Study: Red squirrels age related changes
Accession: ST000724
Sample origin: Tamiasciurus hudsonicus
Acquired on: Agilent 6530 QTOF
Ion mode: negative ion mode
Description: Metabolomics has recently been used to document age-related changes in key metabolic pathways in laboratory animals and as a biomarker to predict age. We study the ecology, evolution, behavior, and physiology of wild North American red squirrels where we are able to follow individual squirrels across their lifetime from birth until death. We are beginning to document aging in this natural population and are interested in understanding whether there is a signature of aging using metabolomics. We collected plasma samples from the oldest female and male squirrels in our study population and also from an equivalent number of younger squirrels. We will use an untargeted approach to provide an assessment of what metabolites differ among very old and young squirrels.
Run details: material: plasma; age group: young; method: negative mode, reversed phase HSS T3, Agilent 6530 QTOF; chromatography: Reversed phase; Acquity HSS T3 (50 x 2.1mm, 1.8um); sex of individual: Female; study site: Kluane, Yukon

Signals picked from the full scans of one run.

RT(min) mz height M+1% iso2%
25.74 919.556 3.0e3 45 14
25.74 904.542 1.7e3 66 -
25.74 509.290 2.1e3 30 -
25.74 159.949 2.0e3 - -
25.75 794.569 1.9e3 58 -
25.76 882.623 8.5e3 53 -
25.76 918.554 5.2e3 - -
25.77 796.551 2.2e3 60 -
25.77 171.944 1.8e3 - -
25.77 885.592 1.7e3 - -
25.77 806.583 1.6e3 - -
25.78 962.564 2.0e3 - -
25.79 968.580 5.2e3 54 21
25.79 890.566 3.8e3 52 46
25.79 884.613 3.0e3 - -
25.79 950.604 1.7e3 - -
25.80 958.553 1.7e3 62 62
25.82 856.646 2.7e3 - -
25.83 855.656 4.4e3 - -
25.83 701.493 2.5e3 46 37
25.84 830.592 2.6e3 45 -
25.84 866.626 2.0e3 49 24
25.87 778.575 3.5e3 52 29
25.87 854.593 1.9e3 - -
25.87 164.919 1.7e3 - -
25.88 864.612 2.9e3 52 -
25.91 102.934 2.4e3 - -
25.91 844.560 1.6e3 54 -
25.92 395.390 1.0e4 33 6
25.92 776.561 5.0e3 47 -
25.92 568.345 4.1e3 49 15
25.93 102.953 1.7e3 - -
25.94 817.639 2.1e3 44 -
25.94 627.477 2.4e3 52 49
25.94 192.928 2.2e3 - -
25.97 850.595 2.6e3 47 25
25.98 155.866 2.3e3 - -
25.98 944.568 2.2e3 63 -
25.99 994.597 3.0e3 61 24
25.99 926.610 7.4e3 57 22
